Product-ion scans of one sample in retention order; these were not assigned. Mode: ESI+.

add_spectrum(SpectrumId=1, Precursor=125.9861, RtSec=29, msms=[(56.966,4),(81.071,4),(84.960,100),(97.066,4),(102.971,14),(109.077,3),(124.078,9),(124.089,53)])

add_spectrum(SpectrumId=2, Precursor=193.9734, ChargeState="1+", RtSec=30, msms=[(86.994,10),(89.061,13),(100.025,22),(105.004,12),(110.009,12),(113.964,13),(128.019,100),(129.022,28),(130.019,36),(146.030,18)])

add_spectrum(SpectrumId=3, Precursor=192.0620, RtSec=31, msms=[(82.015,5),(86.994,7),(100.025,15),(105.004,7),(110.010,13),(128.019,100),(129.022,16),(130.017,12),(146.030,19),(151.037,6)])

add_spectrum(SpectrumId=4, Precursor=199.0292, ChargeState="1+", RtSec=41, msms=[(74.097,27),(78.998,9),(97.008,19),(100.076,10),(106.992,58),(125.003,100),(128.951,8),(158.003,37),(174.985,9),(176.013,23)])

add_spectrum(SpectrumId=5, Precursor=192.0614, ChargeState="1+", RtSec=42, msms=[(59.050,8),(82.014,10),(86.994,11),(100.025,20),(105.004,11),(110.009,12),(128.019,100),(129.021,15),(130.017,12),(146.030,21)])

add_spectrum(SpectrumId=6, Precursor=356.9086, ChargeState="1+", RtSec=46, msms=[(90.977,100),(92.118,7),(159.022,7),(220.935,45),(279.852,6),(288.927,23)])

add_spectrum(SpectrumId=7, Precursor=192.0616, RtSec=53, msms=[(59.050,19),(86.994,8),(100.025,15),(105.004,8),(110.010,13),(118.037,6),(128.019,100),(129.020,17),(130.018,12),(146.030,25)])

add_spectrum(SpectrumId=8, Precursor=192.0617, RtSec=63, msms=[(59.050,21),(82.014,5),(86.993,6),(100.025,13),(105.004,7),(110.009,13),(128.019,100),(129.020,17),(130.017,11),(146.030,23)])

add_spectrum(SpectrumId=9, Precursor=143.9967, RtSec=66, msms=[(62.931,15),(79.020,15),(81.072,10),(84.961,53),(88.025,13),(102.972,10),(103.957,7),(120.026,10),(120.983,4),(121.968,100)])

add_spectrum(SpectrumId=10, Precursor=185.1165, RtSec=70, msms=[(84.960,100),(102.971,17),(107.086,4),(113.964,6),(120.981,5),(125.986,8),(143.997,21),(162.008,4),(167.106,4)])

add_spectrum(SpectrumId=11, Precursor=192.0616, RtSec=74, msms=[(59.050,18),(82.015,6),(86.994,8),(100.025,16),(105.005,8),(110.010,13),(128.019,100),(129.022,16),(130.019,10),(146.030,22)])

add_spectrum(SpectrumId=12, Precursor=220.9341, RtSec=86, msms=[(66.078,5),(87.045,100),(90.007,5),(90.978,60),(111.969,13),(149.024,9)])

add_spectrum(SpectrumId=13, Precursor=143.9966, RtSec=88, msms=[(62.930,15),(79.019,13),(81.071,4),(84.960,17),(88.024,11),(102.972,3),(103.957,7),(120.024,8),(121.966,100)])

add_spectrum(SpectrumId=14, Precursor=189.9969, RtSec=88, msms=[(59.050,6),(86.994,6),(100.025,13),(105.005,5),(110.010,13),(128.019,100),(146.030,23),(149.023,12),(164.983,15),(166.982,19)])

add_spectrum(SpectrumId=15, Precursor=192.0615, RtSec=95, msms=[(59.050,21),(82.015,5),(86.994,6),(100.025,15),(105.004,6),(110.010,12),(128.019,100),(129.022,16),(130.018,9),(146.030,20)])

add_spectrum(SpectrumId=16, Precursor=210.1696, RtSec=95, msms=[(59.051,4),(84.960,100),(85.964,4),(88.953,9),(102.972,18),(120.981,4),(125.986,12),(143.997,26),(147.992,4)])

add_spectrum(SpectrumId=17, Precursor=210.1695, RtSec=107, msms=[(59.050,3),(84.960,100),(85.965,4),(86.956,3),(88.953,11),(102.971,17),(120.981,4),(125.986,12),(143.997,25),(162.007,4)])

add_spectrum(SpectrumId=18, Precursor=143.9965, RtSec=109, msms=[(56.966,4),(62.930,15),(70.014,5),(79.019,27),(81.071,5),(84.960,17),(88.024,22),(103.956,8),(120.025,7),(121.966,100)])

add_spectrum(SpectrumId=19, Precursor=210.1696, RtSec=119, msms=[(59.050,3),(84.960,100),(85.964,4),(88.953,9),(102.971,18),(120.982,6),(125.986,13),(143.997,26),(147.992,3),(162.007,4)])

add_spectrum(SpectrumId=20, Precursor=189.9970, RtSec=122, msms=[(86.993,6),(100.025,13),(105.004,6),(110.010,13),(128.019,100),(146.030,26),(149.023,13),(151.036,5),(164.983,15),(166.982,21)])

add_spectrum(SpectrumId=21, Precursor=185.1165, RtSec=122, msms=[(84.960,100),(102.971,19),(107.086,4),(113.964,7),(120.981,5),(125.987,10),(143.997,20),(149.096,4),(162.008,3),(167.107,4)])

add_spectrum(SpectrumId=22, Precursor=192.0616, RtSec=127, msms=[(59.050,18),(82.014,5),(86.994,6),(100.025,13),(105.004,6),(110.010,12),(128.019,100),(129.022,16),(130.018,11),(146.030,19)])

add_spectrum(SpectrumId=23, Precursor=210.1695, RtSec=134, msms=[(59.050,4),(84.960,100),(85.964,4),(88.953,9),(102.971,19),(120.981,5),(125.986,11),(143.997,30),(147.990,4),(162.008,4)])

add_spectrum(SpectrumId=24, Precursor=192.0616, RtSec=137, msms=[(59.050,18),(82.014,5),(86.994,7),(100.025,15),(105.004,7),(110.009,13),(128.019,100),(129.022,17),(130.018,12),(146.030,22)])

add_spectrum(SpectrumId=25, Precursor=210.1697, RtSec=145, msms=[(84.960,100),(85.965,5),(88.953,8),(102.972,18),(120.981,5),(125.988,13),(143.997,24),(162.008,4)])

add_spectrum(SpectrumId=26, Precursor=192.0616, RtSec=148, msms=[(59.050,18),(82.015,5),(86.993,8),(100.025,12),(105.004,7),(110.009,11),(128.020,100),(129.021,17),(130.017,11),(146.030,21)])

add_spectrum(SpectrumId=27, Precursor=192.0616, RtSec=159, msms=[(59.050,17),(82.014,5),(86.994,9),(100.025,15),(105.004,7),(110.010,13),(128.019,100),(129.022,19),(130.018,11),(146.030,23)])

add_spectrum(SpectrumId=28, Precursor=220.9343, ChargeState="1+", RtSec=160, msms=[(59.050,5),(84.961,9),(87.045,100),(90.978,30),(92.117,6),(111.969,9),(139.964,9),(149.026,6)])

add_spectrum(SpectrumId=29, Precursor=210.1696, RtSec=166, msms=[(59.050,3),(84.960,100),(85.965,3),(86.956,3),(88.953,10),(102.971,17),(120.981,5),(125.986,13),(143.997,24),(147.990,3)])

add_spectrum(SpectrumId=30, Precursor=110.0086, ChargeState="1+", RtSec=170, msms=[(55.055,20),(67.056,72),(81.071,30),(108.081,100)])

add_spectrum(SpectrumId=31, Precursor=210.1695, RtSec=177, msms=[(84.960,100),(85.964,4),(86.956,3),(88.953,9),(102.971,18),(120.981,4),(125.986,15),(143.997,26),(145.001,3),(147.990,4)])

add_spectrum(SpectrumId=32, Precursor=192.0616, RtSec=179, msms=[(59.050,19),(82.014,5),(86.994,7),(100.025,15),(105.004,7),(110.010,10),(128.019,100),(129.022,16),(130.018,12),(146.030,22)])

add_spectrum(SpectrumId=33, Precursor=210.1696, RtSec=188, msms=[(59.050,4),(84.960,100),(85.965,4),(88.953,11),(102.971,19),(120.982,5),(125.986,14),(143.997,27),(145.000,4),(162.008,4)])

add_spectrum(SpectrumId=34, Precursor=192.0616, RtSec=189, msms=[(59.050,17),(86.993,7),(100.025,14),(105.004,6),(110.009,12),(128.019,100),(129.020,15),(130.017,12),(146.030,24),(151.036,6)])

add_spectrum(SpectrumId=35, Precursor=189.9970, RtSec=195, msms=[(86.994,6),(100.025,14),(105.004,7),(110.010,13),(128.019,100),(146.030,23),(149.023,12),(151.036,6),(164.986,12),(166.981,18)])

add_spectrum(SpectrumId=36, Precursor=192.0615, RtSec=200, msms=[(59.050,17),(82.014,6),(86.994,8),(100.025,14),(105.005,8),(110.010,12),(128.019,100),(129.022,16),(130.019,11),(146.030,24)])

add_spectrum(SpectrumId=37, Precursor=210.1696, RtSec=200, msms=[(59.050,3),(84.960,100),(85.964,5),(88.953,9),(102.971,19),(120.982,4),(125.986,13),(143.997,23),(147.990,3),(162.007,4)])

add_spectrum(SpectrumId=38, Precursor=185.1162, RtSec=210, msms=[(84.960,100),(102.971,18),(107.086,6),(109.066,3),(113.964,8),(120.982,7),(125.986,9),(143.997,18),(149.098,3),(167.107,6)])

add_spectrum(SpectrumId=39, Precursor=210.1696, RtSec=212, msms=[(59.050,4),(84.960,100),(85.964,4),(86.957,3),(88.953,10),(102.971,19),(120.981,5),(125.986,11),(143.997,24),(145.001,4)])

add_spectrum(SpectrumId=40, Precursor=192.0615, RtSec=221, msms=[(59.050,15),(82.015,6),(86.994,7),(100.025,14),(105.004,7),(110.009,14),(128.019,100),(129.022,16),(130.017,11),(146.030,22)])

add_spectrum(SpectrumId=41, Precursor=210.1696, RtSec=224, msms=[(59.050,3),(84.960,100),(85.964,4),(86.956,3),(88.953,9),(102.971,17),(120.981,5),(125.986,13),(143.997,24),(147.990,3)])

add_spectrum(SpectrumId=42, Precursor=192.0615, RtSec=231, msms=[(59.050,17),(86.994,7),(100.025,13),(105.004,7),(110.009,13),(128.019,100),(129.020,16),(130.017,13),(146.030,20),(151.036,6)])

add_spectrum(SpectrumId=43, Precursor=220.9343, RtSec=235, msms=[(52.959,5),(84.961,10),(87.045,100),(90.978,37),(92.118,7),(101.061,8),(129.981,6),(150.904,6)])

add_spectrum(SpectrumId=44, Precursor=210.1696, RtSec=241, msms=[(59.050,4),(84.960,100),(85.964,4),(88.953,10),(102.971,17),(120.981,6),(125.986,13),(143.997,25),(145.000,3),(147.990,3)])

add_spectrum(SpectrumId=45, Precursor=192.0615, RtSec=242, msms=[(59.050,16),(86.994,7),(100.025,14),(105.004,8),(110.009,12),(128.019,100),(129.022,16),(130.019,11),(146.030,23),(151.035,6)])

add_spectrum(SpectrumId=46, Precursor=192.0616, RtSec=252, msms=[(59.050,17),(86.994,8),(100.025,14),(105.004,7),(110.009,14),(128.019,100),(129.022,17),(130.018,13),(146.030,23),(151.036,6)])

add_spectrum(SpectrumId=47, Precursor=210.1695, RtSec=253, msms=[(59.050,3),(84.960,100),(85.964,4),(88.953,10),(102.971,18),(120.981,5),(125.986,12),(143.997,27),(147.990,3)])

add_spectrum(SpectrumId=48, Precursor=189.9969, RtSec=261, msms=[(86.994,6),(100.025,14),(105.005,6),(110.010,13),(128.019,100),(146.030,24),(149.025,9),(151.035,6),(164.983,12),(166.981,16)])

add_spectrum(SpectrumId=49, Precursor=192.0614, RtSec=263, msms=[(59.050,16),(86.994,7),(100.025,16),(105.005,8),(110.009,13),(128.019,100),(129.022,15),(130.018,12),(146.032,23),(151.036,6)])

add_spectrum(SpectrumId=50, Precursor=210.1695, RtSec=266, msms=[(84.960,100),(85.964,3),(86.956,3),(88.953,11),(102.971,15),(120.981,4),(125.987,11),(143.997,23)])

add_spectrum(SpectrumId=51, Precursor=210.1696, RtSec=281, msms=[(59.050,3),(84.960,100),(85.965,3),(88.953,9),(102.971,17),(120.983,5),(125.987,12),(143.997,25),(145.001,3),(162.008,4)])

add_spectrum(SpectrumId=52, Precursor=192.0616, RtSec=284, msms=[(59.050,15),(86.994,7),(100.025,15),(105.004,7),(110.009,12),(128.019,100),(129.020,15),(130.017,12),(146.030,22),(151.036,6)])

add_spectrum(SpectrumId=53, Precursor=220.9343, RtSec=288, msms=[(84.961,8),(87.045,100),(90.978,44),(111.101,6),(111.969,10),(127.928,7),(139.964,7),(140.151,6),(157.975,10),(161.183,6)])

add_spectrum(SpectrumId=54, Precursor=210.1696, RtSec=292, msms=[(84.960,100),(85.965,4),(88.953,10),(102.971,16),(120.982,5),(125.986,14),(143.997,27),(145.001,3),(162.007,3)])

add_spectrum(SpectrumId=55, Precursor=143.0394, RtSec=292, msms=[(59.061,4),(62.930,14),(79.019,12),(88.024,8),(103.957,8),(120.025,4),(121.966,100)])

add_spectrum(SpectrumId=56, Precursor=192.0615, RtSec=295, msms=[(59.050,13),(86.994,7),(100.025,17),(105.004,7),(110.010,12),(128.019,100),(129.022,16),(130.017,12),(146.030,23),(151.035,7)])

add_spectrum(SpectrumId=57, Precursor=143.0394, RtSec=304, msms=[(59.061,4),(62.930,13),(79.019,12),(88.024,10),(103.957,7),(120.024,4),(121.966,100)])

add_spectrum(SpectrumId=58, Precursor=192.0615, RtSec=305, msms=[(59.050,13),(86.994,8),(100.025,16),(105.004,8),(110.010,11),(128.019,100),(129.022,17),(130.019,13),(146.030,23),(151.036,6)])

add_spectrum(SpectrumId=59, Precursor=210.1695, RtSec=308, msms=[(84.960,100),(85.964,4),(88.953,10),(102.971,17),(120.981,5),(125.986,14),(143.997,23)])

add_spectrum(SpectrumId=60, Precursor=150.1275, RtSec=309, msms=[(82.014,12),(86.994,12),(89.060,100),(100.025,31),(105.004,17),(110.010,10),(118.035,12),(128.019,82),(146.030,21),(150.128,59)])

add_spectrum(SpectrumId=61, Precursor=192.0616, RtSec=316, msms=[(59.050,14),(86.994,8),(100.025,15),(105.004,8),(110.010,13),(128.020,100),(129.021,16),(130.019,12),(146.030,24),(151.035,7)])

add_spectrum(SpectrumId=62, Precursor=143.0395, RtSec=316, msms=[(59.061,4),(62.930,13),(70.013,4),(79.019,22),(88.024,21),(103.957,7),(120.024,3),(121.966,100)])

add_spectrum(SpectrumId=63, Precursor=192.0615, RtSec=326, msms=[(59.050,14),(86.994,6),(100.025,14),(105.004,9),(110.009,13),(128.019,100),(129.022,16),(130.017,12),(146.030,23),(151.035,7)])

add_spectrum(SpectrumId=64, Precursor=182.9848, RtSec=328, msms=[(84.960,100),(98.985,37),(102.971,18),(113.964,54),(123.081,14),(127.016,14),(131.974,19),(141.959,11),(143.999,20),(159.969,17)])

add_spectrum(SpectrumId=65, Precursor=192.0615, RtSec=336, msms=[(59.050,14),(86.994,6),(100.025,15),(105.004,7),(110.010,12),(128.019,100),(129.022,16),(130.018,11),(146.030,23),(151.036,7)])

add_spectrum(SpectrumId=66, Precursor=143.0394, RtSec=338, msms=[(59.061,4),(62.930,14),(79.019,11),(88.024,9),(103.957,7),(120.024,3),(121.966,100)])

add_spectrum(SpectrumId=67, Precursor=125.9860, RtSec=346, msms=[(58.066,5),(81.071,24),(84.961,21),(85.030,5),(85.066,5),(99.081,5),(106.067,13),(124.041,7),(124.078,28),(124.089,100)])

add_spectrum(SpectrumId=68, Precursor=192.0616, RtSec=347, msms=[(59.050,12),(86.994,7),(100.025,14),(105.004,7),(110.009,13),(128.019,100),(129.022,16),(130.017,12),(146.030,25),(151.035,7)])

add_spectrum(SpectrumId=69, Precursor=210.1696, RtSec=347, msms=[(84.960,100),(85.964,4),(88.953,9),(102.971,16),(120.981,5),(125.986,13),(143.997,24),(147.990,3)])

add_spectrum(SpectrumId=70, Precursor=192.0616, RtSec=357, msms=[(59.050,11),(86.994,6),(100.025,16),(105.004,6),(110.009,11),(128.019,100),(129.022,15),(130.019,11),(146.030,22),(151.036,7)])

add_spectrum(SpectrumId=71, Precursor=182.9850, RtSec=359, msms=[(84.960,100),(98.985,35),(102.971,22),(113.964,62),(123.081,11),(125.986,14),(127.016,16),(131.975,24),(143.999,21),(159.971,15)])

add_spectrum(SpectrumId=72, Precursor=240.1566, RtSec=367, msms=[(58.066,18),(89.061,9),(92.116,7),(178.104,7),(179.109,7),(240.157,100)])

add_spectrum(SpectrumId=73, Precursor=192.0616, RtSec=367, msms=[(59.050,12),(86.994,7),(100.025,15),(105.004,6),(110.009,13),(128.019,100),(129.022,16),(130.018,12),(146.030,23),(151.035,8)])

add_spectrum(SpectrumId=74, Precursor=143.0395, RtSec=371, msms=[(59.061,3),(62.930,12),(79.019,13),(88.024,10),(103.957,8),(121.966,100)])

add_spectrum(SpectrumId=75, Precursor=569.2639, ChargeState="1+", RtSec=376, msms=[(177.092,26),(203.107,60),(283.063,20),(285.061,22),(286.056,21),(316.097,90),(318.095,20),(334.108,100),(336.107,25),(569.265,42)])

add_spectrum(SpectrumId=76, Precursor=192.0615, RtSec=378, msms=[(59.050,12),(86.994,8),(100.025,16),(105.004,8),(110.009,12),(128.020,100),(129.022,16),(130.019,12),(146.030,23),(151.035,9)])

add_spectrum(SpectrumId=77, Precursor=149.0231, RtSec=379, msms=[(64.928,18),(89.060,25),(100.025,14),(105.004,7),(123.965,100),(124.969,7),(128.020,38),(146.030,11),(146.983,5),(149.024,16)])

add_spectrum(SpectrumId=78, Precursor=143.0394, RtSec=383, msms=[(59.061,3),(62.930,15),(70.013,3),(79.019,15),(88.024,11),(103.956,7),(120.024,3),(121.966,100)])

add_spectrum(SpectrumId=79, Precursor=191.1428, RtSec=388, msms=[(59.050,8),(86.994,6),(100.025,14),(105.004,6),(110.010,13),(128.019,100),(129.022,10),(146.030,21),(151.036,6),(166.981,6)])

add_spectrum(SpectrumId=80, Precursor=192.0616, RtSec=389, msms=[(59.050,12),(86.994,7),(100.025,14),(105.005,7),(110.009,13),(128.019,100),(129.022,14),(130.019,11),(146.030,23),(151.036,7)])

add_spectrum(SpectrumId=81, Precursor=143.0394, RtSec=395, msms=[(59.061,4),(62.930,13),(70.013,4),(79.019,22),(88.024,15),(103.957,8),(121.966,100)])

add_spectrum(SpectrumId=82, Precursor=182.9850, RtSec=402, msms=[(84.960,100),(98.985,27),(102.971,21),(113.964,63),(125.988,12),(127.017,12),(131.974,26),(141.961,13),(143.997,22),(159.970,18)])

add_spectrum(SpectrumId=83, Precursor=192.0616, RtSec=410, msms=[(59.050,12),(86.994,8),(100.025,16),(105.004,8),(110.009,15),(128.019,100),(129.021,16),(130.017,12),(146.030,21),(151.036,8)])

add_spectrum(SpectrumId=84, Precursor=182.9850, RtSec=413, msms=[(84.960,100),(98.985,32),(102.972,19),(113.964,54),(123.082,10),(125.988,10),(127.017,13),(131.974,26),(143.997,21),(159.971,13)])

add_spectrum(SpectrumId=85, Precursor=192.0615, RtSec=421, msms=[(59.050,10),(86.994,8),(100.025,15),(105.004,7),(110.010,13),(128.019,100),(129.022,15),(130.019,11),(146.030,21),(151.035,8)])

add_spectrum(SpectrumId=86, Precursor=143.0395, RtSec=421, msms=[(59.061,3),(62.930,14),(79.019,13),(88.024,11),(103.956,8),(121.966,100)])

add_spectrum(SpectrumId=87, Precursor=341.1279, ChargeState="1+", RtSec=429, msms=[(236.164,33),(270.055,18),(283.063,31),(285.080,48),(300.103,62),(302.101,22),(316.097,30),(318.113,100),(319.116,20),(320.111,38)])

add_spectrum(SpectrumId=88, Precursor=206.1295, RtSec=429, msms=[(84.960,100),(102.971,14),(125.986,22),(143.997,26),(191.107,26),(192.110,4),(206.130,24)])

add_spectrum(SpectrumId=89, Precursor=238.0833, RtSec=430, msms=[(151.075,9),(164.083,16),(179.107,14),(191.107,5),(193.122,20),(206.130,24),(207.133,4),(221.133,6),(221.154,100),(222.157,17)])

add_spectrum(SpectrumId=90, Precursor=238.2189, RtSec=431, msms=[(151.075,10),(164.083,18),(179.107,14),(191.109,5),(193.123,19),(206.130,27),(207.136,4),(221.134,5),(221.154,100),(222.157,18)])

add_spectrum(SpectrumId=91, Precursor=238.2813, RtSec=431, msms=[(151.075,9),(164.083,19),(179.107,16),(191.110,5),(193.122,23),(206.130,28),(207.134,5),(221.123,3),(221.154,100),(222.157,20)])

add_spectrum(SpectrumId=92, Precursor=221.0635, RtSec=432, msms=[(121.067,10),(151.075,47),(163.114,9),(164.083,69),(179.107,43),(191.107,35),(193.122,66),(194.126,13),(206.130,100),(207.133,17)])

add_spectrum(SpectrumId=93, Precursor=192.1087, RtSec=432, msms=[(105.070,23),(110.009,21),(128.019,100),(129.021,17),(131.086,30),(133.101,40),(146.030,16),(151.075,19),(163.112,35),(176.083,25)])

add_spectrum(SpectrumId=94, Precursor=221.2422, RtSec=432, msms=[(121.066,11),(151.076,54),(164.083,69),(165.090,11),(179.107,45),(191.107,35),(193.122,69),(194.129,11),(206.130,100),(207.136,10)])

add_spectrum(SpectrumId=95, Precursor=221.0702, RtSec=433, msms=[(121.067,9),(151.076,43),(164.083,74),(165.090,9),(179.107,44),(180.113,7),(191.107,35),(193.123,70),(206.130,100),(207.133,13)])

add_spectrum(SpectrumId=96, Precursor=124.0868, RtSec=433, msms=[(56.966,2),(79.019,7),(83.062,4),(84.961,5),(88.024,16),(106.066,10),(122.097,74),(124.087,100)])

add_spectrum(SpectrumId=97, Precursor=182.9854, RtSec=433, msms=[(84.960,100),(98.985,30),(102.972,17),(113.964,61),(123.082,11),(125.988,11),(127.017,14),(131.974,24),(143.997,23),(159.970,20)])

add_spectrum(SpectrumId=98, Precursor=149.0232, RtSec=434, msms=[(64.928,25),(89.060,27),(100.025,14),(105.004,10),(121.066,5),(123.965,100),(128.020,38),(146.030,10),(146.980,8),(149.024,12)])

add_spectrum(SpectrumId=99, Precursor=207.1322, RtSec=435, msms=[(84.960,100),(102.971,15),(125.986,19),(143.997,28),(162.007,3)])

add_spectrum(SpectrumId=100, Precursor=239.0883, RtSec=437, msms=[(151.075,10),(164.083,14),(179.107,16),(191.106,5),(193.122,20),(206.130,24),(207.133,5),(221.134,5),(221.154,100),(222.157,18)])

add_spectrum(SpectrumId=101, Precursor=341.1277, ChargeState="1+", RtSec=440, msms=[(236.164,29),(283.063,29),(285.081,51),(286.055,26),(300.103,56),(301.146,22),(302.105,23),(316.097,29),(318.114,100),(320.116,34)])

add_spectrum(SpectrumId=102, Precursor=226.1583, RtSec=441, msms=[(84.960,38),(90.977,100),(109.102,6),(113.964,27),(117.981,11),(141.960,17),(143.999,16),(159.971,11),(162.010,14),(226.159,100)])

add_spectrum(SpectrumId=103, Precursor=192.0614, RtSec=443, msms=[(59.050,11),(86.994,8),(100.025,15),(105.004,7),(110.010,12),(128.019,100),(129.022,16),(130.019,13),(146.030,24),(151.035,8)])

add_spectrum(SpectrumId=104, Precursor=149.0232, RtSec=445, msms=[(64.928,25),(89.060,23),(100.025,13),(105.005,7),(123.965,100),(124.969,6),(128.019,36),(146.032,7),(146.980,8),(149.024,13)])

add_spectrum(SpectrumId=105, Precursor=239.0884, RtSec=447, msms=[(151.077,10),(164.083,15),(179.107,14),(191.110,4),(193.122,20),(206.130,27),(207.134,4),(221.124,4),(221.154,100),(222.157,21)])

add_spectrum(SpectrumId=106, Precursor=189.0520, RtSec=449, msms=[(59.050,4),(122.962,23),(123.966,9),(124.961,11),(149.023,27),(153.093,9),(164.983,100),(165.988,7),(166.982,67),(187.096,4)])

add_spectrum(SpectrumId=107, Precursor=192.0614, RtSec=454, msms=[(59.050,11),(86.993,8),(100.025,14),(105.004,7),(110.009,15),(128.019,100),(129.020,15),(130.017,11),(146.030,21),(151.035,8)])

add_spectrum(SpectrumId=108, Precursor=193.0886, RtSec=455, msms=[(59.050,8),(82.015,7),(86.994,9),(100.025,15),(110.011,15),(128.019,100),(129.022,19),(130.019,21),(146.030,18),(193.087,19)])

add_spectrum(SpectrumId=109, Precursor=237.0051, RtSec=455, msms=[(192.081,18),(193.086,5),(194.097,100),(195.100,17)])

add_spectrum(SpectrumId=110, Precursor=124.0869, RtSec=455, msms=[(56.966,6),(79.019,14),(83.062,4),(84.961,5),(88.025,11),(106.067,5),(122.097,77),(124.087,100)])

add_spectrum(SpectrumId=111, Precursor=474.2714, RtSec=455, msms=[(192.081,11),(194.097,66),(195.100,13),(237.102,100),(238.106,21)])

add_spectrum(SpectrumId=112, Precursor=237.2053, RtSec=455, msms=[(192.081,18),(193.086,4),(194.097,100),(195.100,16)])

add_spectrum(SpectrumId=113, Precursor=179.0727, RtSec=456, msms=[(56.966,100),(59.050,4),(73.030,4),(89.061,4),(92.116,6),(97.992,42),(113.965,4),(116.002,23),(120.082,4)])

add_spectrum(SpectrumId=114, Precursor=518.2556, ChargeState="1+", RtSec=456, msms=[(105.884,4),(192.084,4),(194.096,37),(195.103,3),(237.102,100),(238.110,19),(248.815,4),(273.225,4)])

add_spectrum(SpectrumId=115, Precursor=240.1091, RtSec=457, msms=[(193.084,18),(194.097,14),(195.100,100),(196.103,18),(221.154,3),(238.105,61)])

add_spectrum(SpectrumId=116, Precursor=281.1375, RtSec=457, msms=[(192.081,8),(194.097,59),(195.100,6),(237.080,5),(237.102,100),(238.105,13)])

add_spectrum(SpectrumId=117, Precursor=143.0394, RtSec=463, msms=[(62.930,14),(70.013,3),(79.019,15),(88.024,14),(103.957,8),(121.966,100)])

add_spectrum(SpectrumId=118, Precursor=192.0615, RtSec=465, msms=[(59.050,12),(86.994,7),(100.025,15),(105.004,7),(110.010,12),(128.019,100),(129.021,15),(130.018,10),(146.030,24),(151.035,9)])

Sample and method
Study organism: Law enforcement seizures, Powder
Study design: Forty-two seized new psychoactive substance powders were dissolved in methanol and analysed by LC-HRMS to test spectrum-based screening against a crowd-sourced consensus fragment library. Each sample is a different compound, so there are no experimental groups to compare.
Extract: methanol
Material: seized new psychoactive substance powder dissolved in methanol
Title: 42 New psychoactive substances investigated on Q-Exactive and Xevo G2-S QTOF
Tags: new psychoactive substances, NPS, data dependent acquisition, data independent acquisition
